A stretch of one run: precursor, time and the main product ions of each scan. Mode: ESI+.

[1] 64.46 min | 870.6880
```
[183.9951,100]
[504.4320,2]
[606.5188,2]
[685.7166,4]
[769.5440,3]
[810.6874,8]
[811.6765,7]
[827.7880,7]
[852.9141,4]
```

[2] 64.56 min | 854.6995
```
[184.0274,45]
[185.0299,3]
[711.8153,6]
[712.9264,15]
[713.7483,100]
[714.3826,2]
[794.7619,2]
[795.7118,4]
```

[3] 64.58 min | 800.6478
```
[183.9864,100]
[460.3930,2]
[461.4193,3]
[462.4149,2]
[504.3603,4]
[532.4167,2]
[560.4813,2]
[659.6688,37]
[739.6345,7]
[740.6566,73]
[741.6489,34]
[757.6808,4]
[781.8080,5]
[782.7288,7]
```

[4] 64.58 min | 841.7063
```
[146.9817,4]
[184.0730,100]
[185.0767,3]
[292.2995,6]
[293.3030,8]
[294.3062,4]
[657.6349,4]
[658.6378,13]
[659.6481,2]
[661.6591,4]
[717.6151,3]
[781.6260,3]
[782.6296,24]
[783.6365,2]
[841.7031,7]
```

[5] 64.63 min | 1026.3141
```
[237.0097,12]
[311.0688,2]
[681.1632,3]
[755.2415,6]
[976.3011,13]
[977.2558,100]
```

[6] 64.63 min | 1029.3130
```
[163.0601,5]
[207.0683,3]
[223.0629,5]
[237.0788,100]
[238.0792,41]
[239.0752,23]
[240.0760,5]
[311.0969,5]
[312.0991,3]
[313.0941,2]
```

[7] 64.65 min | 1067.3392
```
[331.0770,9]
[388.1133,12]
[389.1716,10]
[390.1332,40]
[457.4158,8]
[459.4990,18]
[507.5822,7]
[619.7549,27]
[620.8065,8]
[635.5627,100]
[636.4512,34]
[793.5198,11]
[801.4806,20]
[802.7108,10]
[878.6661,9]
[904.8774,11]
[939.8572,10]
[980.0926,27]
[1007.2615,13]
[1008.4467,32]
[1009.6507,11]
[1010.4421,8]
[1011.7974,55]
[1012.6926,57]
[1026.0978,8]
[1032.8420,17]
[1050.1117,49]
[1051.0525,24]
```

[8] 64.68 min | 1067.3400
```
[317.2543,16]
[330.0391,15]
[459.3223,21]
[460.3605,24]
[461.3312,53]
[480.4858,15]
[541.6735,17]
[547.7105,24]
[632.4675,17]
[635.5268,98]
[652.7339,28]
[701.6783,16]
[727.6112,19]
[746.0485,17]
[757.8148,24]
[759.7339,31]
[838.7296,19]
[851.8156,16]
[918.9601,18]
[978.4105,18]
[979.1396,52]
[1006.9029,21]
[1007.7817,33]
[1011.7368,100]
[1023.2181,19]
[1025.9951,17]
[1034.8860,24]
[1049.1891,38]
```

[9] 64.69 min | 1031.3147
```
[163.0601,5]
[207.0683,4]
[223.0638,4]
[224.0636,2]
[225.0568,2]
[237.0789,100]
[238.0794,53]
[239.0753,55]
[240.0766,16]
[241.0712,4]
[311.0978,4]
[312.0971,4]
[313.0949,5]
[314.0950,2]
```

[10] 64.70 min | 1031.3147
```
[237.0439,5]
[238.0456,3]
[239.0433,3]
[980.7225,4]
[982.2073,100]
```

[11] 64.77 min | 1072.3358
```
[283.1726,19]
[341.0557,18]
[355.1006,17]
[356.0963,26]
[371.0749,44]
[372.3318,19]
[429.2644,20]
[430.2221,20]
[445.1472,39]
[446.2100,46]
[447.2180,33]
[488.3053,19]
[490.4720,20]
[497.5975,23]
[519.1797,23]
[742.5651,16]
[878.8651,19]
[983.9003,25]
[984.9786,36]
[990.7219,22]
[1011.8999,37]
[1012.8740,46]
[1013.8740,24]
[1014.9352,27]
[1036.6121,24]
[1037.5780,31]
[1053.9825,81]
[1055.1415,100]
```

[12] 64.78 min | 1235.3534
```
[355.1587,39]
[357.1061,9]
[429.0710,48]
[430.1187,12]
[431.2488,20]
[445.2598,10]
[503.1998,27]
[504.1942,23]
[505.2045,25]
[609.5578,17]
[625.5730,9]
[628.5499,21]
[652.7296,13]
[685.1389,9]
[752.8111,11]
[859.5029,9]
[937.0441,9]
[947.6675,13]
[1133.7478,9]
[1176.7275,26]
[1179.0977,18]
[1183.1193,12]
[1186.0034,24]
[1187.2290,100]
[1200.5656,22]
[1201.3495,36]
[1218.4324,39]
[1219.1736,39]
```

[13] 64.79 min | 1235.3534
```
[281.0244,9]
[341.1414,25]
[355.1121,41]
[356.1708,13]
[371.1689,8]
[429.1009,40]
[430.1071,28]
[503.1381,37]
[504.1820,34]
[518.8569,8]
[572.4771,8]
[573.4021,10]
[577.2197,10]
[599.3677,12]
[607.4315,9]
[609.6132,12]
[625.2822,11]
[627.5083,8]
[839.7620,8]
[861.5142,8]
[878.5010,10]
[1175.5873,14]
[1185.2920,65]
[1186.2938,100]
[1199.8237,20]
[1200.4419,23]
[1217.2244,39]
[1218.0037,15]
```

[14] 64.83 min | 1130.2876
```
[250.9404,9]
[265.0437,4]
[267.0544,18]
[281.0323,24]
[299.1673,4]
[325.0220,13]
[327.0086,4]
[341.0477,35]
[355.1351,76]
[359.1456,4]
[371.1044,100]
[415.1138,5]
[429.1990,60]
[444.4484,4]
[445.2450,66]
[503.1054,12]
[519.2011,18]
[569.5118,4]
[866.8761,4]
[908.0014,4]
[1041.3260,5]
[1042.1379,9]
[1043.0576,6]
[1070.4401,5]
[1088.6307,5]
[1095.0353,5]
[1112.1313,16]
[1113.1841,17]
```

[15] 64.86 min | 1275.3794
```
[360.2039,20]
[363.2489,16]
[546.6609,21]
[624.7084,27]
[667.4774,37]
[673.6973,25]
[732.0066,22]
[739.7898,17]
[747.8761,24]
[802.9440,18]
[817.7986,23]
[838.0939,24]
[915.9265,16]
[1026.3330,35]
[1099.1227,26]
[1100.1798,25]
[1114.2582,28]
[1148.9492,24]
[1160.9001,31]
[1173.1870,26]
[1174.1501,44]
[1185.5668,19]
[1188.0490,100]
[1191.9161,18]
[1202.0985,23]
[1216.1476,16]
[1258.1858,38]
[1259.3698,85]
```

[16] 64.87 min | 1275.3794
```
[504.3827,15]
[622.8075,29]
[623.8019,13]
[639.6025,11]
[659.5824,10]
[693.4495,13]
[698.6980,36]
[837.7463,12]
[854.0109,15]
[867.1334,26]
[876.8300,12]
[880.6624,14]
[891.1035,12]
[892.0331,11]
[963.0151,12]
[979.0283,12]
[1099.1263,34]
[1113.1334,28]
[1120.1453,16]
[1187.2238,100]
[1213.8734,18]
[1215.1538,14]
[1230.4216,13]
[1231.8798,28]
[1252.2517,12]
[1257.0267,15]
[1258.1011,31]
[1267.3184,17]
```

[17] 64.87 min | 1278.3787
```
[378.1818,18]
[525.7427,21]
[670.6389,16]
[700.6467,19]
[785.7041,27]
[810.8615,31]
[829.8489,23]
[860.6691,25]
[868.7898,26]
[917.7280,35]
[921.4690,43]
[999.1444,16]
[1013.8627,22]
[1051.1653,21]
[1079.7943,17]
[1087.0742,45]
[1115.9641,18]
[1131.4774,28]
[1148.9857,16]
[1188.1123,24]
[1190.0889,97]
[1218.1372,20]
[1231.6256,25]
[1233.7935,22]
[1260.1583,68]
[1261.2047,60]
[1272.7865,79]
[1278.3849,100]
```

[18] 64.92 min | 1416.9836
```
[547.7722,9]
[575.7286,7]
[689.6342,9]
[799.5201,18]
[817.5632,20]
[825.5219,54]
[833.7793,8]
[843.4694,81]
[845.4604,20]
[851.5780,13]
[852.9027,13]
[853.6128,71]
[869.6389,16]
[871.6318,100]
[877.7371,10]
[879.4598,18]
[880.6664,13]
[896.8025,7]
[897.6177,20]
[1163.8782,14]
[1174.2640,8]
[1187.9556,9]
[1276.1735,26]
[1357.2128,11]
[1381.2843,10]
[1398.4088,8]
[1399.1595,7]
[1400.2238,8]
```

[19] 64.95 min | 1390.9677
```
[727.7701,48]
[752.6125,45]
[755.6074,71]
[774.6301,43]
[817.4897,100]
[825.7388,35]
[845.1980,43]
[850.8137,68]
[851.5874,35]
[853.2998,53]
[871.5182,52]
[932.7914,50]
[951.9525,62]
[964.8628,42]
[982.8983,36]
[1004.8834,47]
[1158.9598,42]
[1220.0948,38]
[1252.0786,53]
[1262.1437,66]
[1267.8135,72]
[1330.9558,91]
[1340.1060,56]
[1356.0214,56]
[1372.6104,55]
[1373.3844,65]
[1374.5066,66]
[1381.4423,57]
```

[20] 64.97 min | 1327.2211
```
[585.7000,10]
[716.7298,10]
[818.7316,14]
[819.6859,11]
[843.5959,11]
[873.6985,10]
[998.0012,9]
[1024.1962,9]
[1101.0621,16]
[1115.3445,16]
[1188.5022,19]
[1189.1469,56]
[1203.1324,15]
[1205.0392,100]
[1220.2466,16]
[1221.2115,73]
[1224.7034,8]
[1226.5369,8]
[1263.1667,15]
[1267.7075,22]
[1276.3408,11]
[1277.1426,57]
[1291.3098,18]
[1292.4852,8]
[1293.0975,43]
[1308.1166,9]
[1310.2327,14]
[1311.1422,13]
```

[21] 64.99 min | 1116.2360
```
[388.0738,16]
[459.2952,22]
[490.4144,24]
[491.3427,22]
[498.3540,48]
[505.4283,27]
[507.4114,51]
[509.3373,15]
[510.3588,14]
[534.3842,12]
[556.4001,19]
[778.6989,11]
[839.8264,16]
[994.1832,47]
[1010.1780,56]
[1026.7131,12]
[1029.0900,35]
[1030.1805,19]
[1056.8118,17]
[1057.7488,36]
[1058.9198,39]
[1073.4996,16]
[1082.1575,52]
[1083.1847,14]
[1084.8473,12]
[1098.9805,70]
[1100.0488,100]
[1101.0115,18]
```

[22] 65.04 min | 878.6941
```
[183.9949,100]
[592.6485,4]
[695.7679,2]
[737.7429,51]
[817.7554,4]
[818.7246,42]
[819.7234,29]
```

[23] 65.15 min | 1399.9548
```
[547.5849,44]
[573.6411,78]
[575.5925,34]
[577.7307,27]
[601.8451,14]
[745.3184,20]
[773.4813,16]
[822.5668,16]
[823.8973,44]
[824.6150,51]
[825.6288,26]
[839.7384,24]
[851.5902,32]
[852.5310,63]
[1196.0247,16]
[1215.1493,15]
[1277.1858,36]
[1282.5270,15]
[1293.3448,19]
[1311.9178,33]
[1313.0394,15]
[1337.2126,17]
[1342.5348,15]
[1351.3505,29]
[1365.3037,17]
[1381.2924,38]
[1382.3768,100]
[1383.5070,17]
```

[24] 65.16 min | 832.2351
```
[147.0654,14]
[149.0446,25]
[184.0728,11]
[207.0318,9]
[221.0839,49]
[225.0423,13]
[239.0945,10]
[266.9984,15]
[281.0504,53]
[285.0090,13]
[295.1022,2]
[299.0609,23]
[326.9651,7]
[341.0170,30]
[344.9754,6]
[355.0689,100]
[359.0277,13]
[400.9835,13]
[415.0357,24]
[418.9930,2]
[429.0873,6]
```

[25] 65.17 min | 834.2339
```
[147.0652,21]
[149.0444,41]
[207.0316,11]
[221.0838,68]
[222.0842,16]
[223.0802,14]
[225.0421,19]
[239.0943,16]
[266.9983,16]
[281.0502,62]
[282.0508,22]
[283.0476,27]
[285.0090,19]
[299.0606,30]
[300.0615,9]
[301.0580,10]
[341.0164,27]
[342.0172,14]
[343.0143,19]
[355.0687,100]
[356.0695,49]
[357.0666,66]
[359.0279,14]
[400.9827,10]
[402.9821,11]
[415.0351,18]
[416.0357,12]
[417.0335,17]
```

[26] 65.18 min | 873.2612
```
[183.9888,98]
[185.0654,28]
[186.0239,12]
[311.3509,6]
[492.5806,9]
[504.8432,7]
[548.2568,12]
[590.5671,12]
[599.6841,82]
[619.3077,6]
[687.7503,100]
[688.6984,29]
[729.6644,6]
[731.7624,6]
[745.2361,6]
[767.5069,6]
[771.5556,13]
[811.7047,7]
[812.6837,19]
[813.6668,86]
[814.6749,47]
[828.5956,8]
[829.8240,17]
[830.8790,11]
[836.8239,7]
[854.8366,60]
[855.7209,39]
[856.9845,7]
```

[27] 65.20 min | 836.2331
```
[120.9658,12]
[147.0653,18]
[149.0444,41]
[151.0411,12]
[164.0079,14]
[221.0838,57]
[222.0844,22]
[223.0803,32]
[225.0422,14]
[281.0503,40]
[282.0512,24]
[283.0474,45]
[284.0480,12]
[285.0088,12]
[287.0060,14]
[299.0608,20]
[300.0612,12]
[301.0580,19]
[341.0164,17]
[342.0177,14]
[343.0146,27]
[355.0688,55]
[356.0694,46]
[357.0667,100]
[358.0669,34]
[359.0635,26]
[417.0331,21]
[792.5946,13]
```

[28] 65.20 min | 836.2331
```
[266.9404,9]
[267.9725,5]
[268.9327,10]
[281.0170,18]
[282.0060,12]
[283.0090,24]
[284.0332,6]
[284.9884,5]
[343.0729,7]
[355.0928,50]
[356.0686,53]
[357.0676,100]
[358.0464,40]
[359.0449,27]
[431.0947,13]
[432.1694,7]
[433.1117,6]
[448.3815,5]
[504.1255,5]
[505.1233,15]
[506.1341,10]
[507.1345,12]
[581.1309,5]
[776.6538,8]
[777.6510,8]
[792.6364,31]
[793.6289,10]
[819.0266,9]
```

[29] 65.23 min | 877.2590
```
[97.1003,3]
[111.1166,2]
[124.9995,4]
[146.9814,17]
[164.0084,3]
[184.0728,100]
[185.0767,4]
[671.6302,6]
[672.6438,4]
[693.6114,9]
[694.6146,4]
[735.6236,4]
[817.6077,13]
[818.6151,7]
```

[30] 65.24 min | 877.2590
```
[183.9800,6]
[602.7964,4]
[693.7817,3]
[694.7536,2]
[735.7695,7]
[736.8270,4]
[753.7778,2]
[817.7193,100]
[818.7461,53]
[833.6961,7]
[834.8183,5]
[858.8431,2]
```

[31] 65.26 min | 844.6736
```
[183.9575,100]
[184.9329,3]
[659.6298,16]
[703.8164,2]
[785.0055,3]
[785.6610,23]
[786.6823,4]
[825.8486,2]
[826.8251,5]
```

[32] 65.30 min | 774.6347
```
[183.9853,100]
[184.9851,2]
[390.2957,4]
[633.6058,16]
[731.5320,11]
[755.7778,3]
[756.7425,7]
[757.6298,2]
```

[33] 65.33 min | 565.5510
```
[113.0421,11]
[123.0199,5]
[125.0978,4]
[127.0567,20]
[137.0698,6]
[141.0739,17]
[151.1702,4]
[155.1149,23]
[165.1396,4]
[169.0860,23]
[183.1370,30]
[197.1680,18]
[211.1959,9]
[225.1560,5]
[239.2078,17]
[253.2633,40]
[257.2566,10]
[281.2726,17]
[291.3124,44]
[297.3287,48]
[309.2760,100]
[379.4522,11]
[505.4670,3]
[536.7056,7]
[537.6518,9]
[546.7076,7]
[547.6144,17]
[548.4882,5]
```

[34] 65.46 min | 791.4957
```
[183.9767,31]
[184.9848,4]
[321.9501,5]
[417.4309,13]
[435.4271,24]
[605.6276,14]
[606.5952,100]
[645.7198,7]
[648.7368,5]
[649.6794,24]
[650.6546,19]
[667.6331,10]
[671.6776,4]
[693.5341,8]
[731.5706,5]
[747.6124,3]
[772.7873,4]
[773.7526,6]
[774.5160,5]
```

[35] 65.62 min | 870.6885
```
[183.9391,100]
[575.5690,2]
[606.5164,3]
[685.5808,8]
[769.4830,4]
[790.4644,2]
[810.7167,3]
[811.7571,11]
[812.6428,4]
[851.9471,5]
[852.8019,9]
[853.8538,2]
```

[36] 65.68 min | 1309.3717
```
[281.0212,10]
[283.0349,7]
[295.0281,3]
[340.9877,5]
[342.0706,4]
[355.1086,18]
[356.0895,9]
[357.1803,6]
[371.1968,3]
[429.0907,30]
[430.1238,13]
[431.0759,7]
[446.1908,5]
[503.1498,12]
[504.1478,7]
[505.1760,13]
[576.5045,3]
[698.5347,3]
[727.7794,3]
[795.8124,3]
[1022.8664,3]
[1221.6790,4]
[1245.3978,3]
[1250.2589,5]
[1259.3195,3]
[1260.2015,14]
[1261.2592,100]
[1275.3452,22]
```

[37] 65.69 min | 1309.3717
```
[281.0495,13]
[282.0037,4]
[324.9583,3]
[341.0850,9]
[342.0391,7]
[355.1246,42]
[356.2250,8]
[371.1768,5]
[429.0966,35]
[430.1992,24]
[445.1490,4]
[502.1241,4]
[503.1786,20]
[504.1811,20]
[577.2244,8]
[578.2509,4]
[651.7665,4]
[682.6144,5]
[700.7518,5]
[978.3857,4]
[1146.8862,3]
[1220.5884,4]
[1249.5547,4]
[1258.2446,6]
[1260.1053,100]
[1272.6377,3]
[1274.4701,14]
[1291.1289,7]
```

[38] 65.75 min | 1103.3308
```
[163.0600,6]
[207.0683,5]
[223.0630,5]
[237.0788,100]
[238.0793,36]
[239.0752,22]
[240.0775,3]
[311.0975,5]
[312.0979,3]
```

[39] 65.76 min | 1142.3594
```
[284.0249,87]
[491.5664,57]
[503.5341,30]
[522.5604,68]
[531.4512,23]
[535.3905,80]
[536.3275,52]
[538.4071,31]
[540.4962,31]
[547.3604,46]
[555.4867,54]
[566.4905,65]
[568.4877,47]
[582.3245,29]
[583.5029,100]
[684.4976,35]
[695.7896,24]
[830.7020,55]
[883.3633,48]
[885.6245,57]
[924.4138,42]
[1008.8771,67]
[1039.0287,50]
[1081.5200,81]
[1091.7744,51]
[1100.0203,37]
[1124.8458,41]
[1125.8530,73]
```

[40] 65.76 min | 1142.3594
```
[311.0537,16]
[411.5033,20]
[490.4551,69]
[514.4086,26]
[515.3402,37]
[525.6479,22]
[532.4870,37]
[538.5316,46]
[560.4575,25]
[561.6381,22]
[581.7167,21]
[618.8955,26]
[621.6267,19]
[902.8605,18]
[917.3878,27]
[966.2079,20]
[996.8212,30]
[1026.1328,33]
[1037.7139,25]
[1054.1849,34]
[1081.4686,22]
[1085.5082,24]
[1091.9437,17]
[1098.9316,19]
[1106.0807,29]
[1107.1680,28]
[1124.0187,89]
[1125.2532,100]
```

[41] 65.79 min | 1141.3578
```
[392.4284,61]
[514.5156,84]
[524.6627,44]
[531.3589,35]
[534.5965,31]
[555.3676,48]
[581.4887,26]
[702.5748,32]
[811.5358,29]
[830.8947,26]
[856.6998,64]
[884.5435,25]
[927.1447,30]
[937.9427,26]
[979.3154,47]
[1009.9828,54]
[1045.1919,28]
[1053.2347,86]
[1066.0443,29]
[1067.0692,28]
[1079.3302,27]
[1080.5221,57]
[1081.9641,49]
[1097.3802,49]
[1098.0609,42]
[1123.0585,100]
[1124.1779,44]
[1131.8667,49]
```

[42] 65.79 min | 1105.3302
```
[163.0600,6]
[207.0314,2]
[207.0681,5]
[209.0645,2]
[221.0844,2]
[223.0634,5]
[224.0642,2]
[225.0562,3]
[237.0789,100]
[238.0794,49]
[239.0754,50]
[240.0768,12]
[241.0712,3]
[281.0507,2]
[311.0971,5]
[312.0975,3]
[313.0940,4]
```

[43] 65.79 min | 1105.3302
```
[236.9967,3]
[834.2422,2]
[1054.9595,4]
[1056.1753,100]
[1056.8181,2]
```

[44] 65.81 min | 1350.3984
```
[521.5692,79]
[579.4462,20]
[680.6850,19]
[701.3215,29]
[724.6804,25]
[740.6266,37]
[742.7247,22]
[753.7945,18]
[758.6559,45]
[803.6381,21]
[810.4598,24]
[826.8925,20]
[829.8669,20]
[1014.7194,21]
[1079.7120,20]
[1124.8118,41]
[1174.9653,54]
[1198.2863,24]
[1210.0505,34]
[1248.1091,50]
[1264.0494,21]
[1291.0933,52]
[1305.2378,28]
[1315.2935,27]
[1316.3662,22]
[1320.8425,20]
[1333.2992,29]
[1334.4907,100]
```

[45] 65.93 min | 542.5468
```
[283.2626,2]
[311.3135,2]
[411.3500,3]
[469.5315,3]
[484.3119,4]
[485.4713,2]
[487.4812,2]
[496.5335,3]
[499.4628,3]
[501.3757,2]
[506.4892,3]
[507.5290,9]
[524.5536,23]
[525.4987,100]
```

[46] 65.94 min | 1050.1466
```
[268.2998,11]
[269.3030,8]
[296.3310,11]
[297.3342,10]
[298.3378,2]
[506.5657,3]
[507.5688,6]
[508.5721,3]
[524.5759,49]
[525.5788,100]
[526.5818,58]
[527.5854,6]
```

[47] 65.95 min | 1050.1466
```
[524.8739,83]
[525.5831,100]
[526.3782,44]
```

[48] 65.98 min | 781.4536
```
[340.0167,19]
[389.4366,43]
[407.4283,100]
[763.8157,6]
[764.4853,15]
```

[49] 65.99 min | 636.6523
```
[95.0851,2]
[97.1007,2]
[109.1008,2]
[266.2837,72]
[267.2871,99]
[268.2902,33]
[284.2942,12]
[285.2975,18]
[286.3008,5]
[368.3880,14]
[369.3911,32]
[370.3946,20]
[617.6406,8]
[618.6445,100]
[636.6548,9]
```

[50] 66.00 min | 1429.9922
```
[575.6277,3]
[576.5957,7]
[577.9966,3]
[601.7114,6]
[602.6325,5]
[603.6106,7]
[847.6803,2]
[853.7356,2]
[855.6173,3]
[905.9292,8]
[906.8899,12]
[1308.4014,4]
[1309.2172,13]
[1370.2416,3]
[1396.4926,13]
[1397.1202,100]
[1398.1888,5]
[1411.7369,8]
```

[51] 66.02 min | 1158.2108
```
[434.5251,13]
[498.4832,11]
[531.6904,16]
[532.5814,100]
[533.4277,79]
[534.4827,17]
[546.5841,8]
[549.6505,14]
[552.5342,13]
[560.0251,8]
[569.6593,8]
[570.5858,9]
[575.6522,10]
[576.5229,10]
[582.6537,17]
[596.2910,9]
[597.6082,27]
[635.2773,9]
[1030.6915,12]
[1053.4630,8]
[1055.7766,11]
[1081.2587,9]
[1097.5796,9]
[1098.3604,14]
[1109.3931,12]
[1122.2256,14]
[1140.1431,83]
[1141.3014,25]
```

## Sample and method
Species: Homo sapiens
Instrument: LTQ Orbitrap Velos
Study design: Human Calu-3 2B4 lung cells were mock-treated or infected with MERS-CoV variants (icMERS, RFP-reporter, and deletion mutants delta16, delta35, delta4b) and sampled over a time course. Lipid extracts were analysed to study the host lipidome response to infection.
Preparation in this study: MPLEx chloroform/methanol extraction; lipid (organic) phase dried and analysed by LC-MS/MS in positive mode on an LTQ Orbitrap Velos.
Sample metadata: method: lipidomics, positive mode; treatment: mock infection; material: Calu-3 2B4 cells; time: 7 hours
Data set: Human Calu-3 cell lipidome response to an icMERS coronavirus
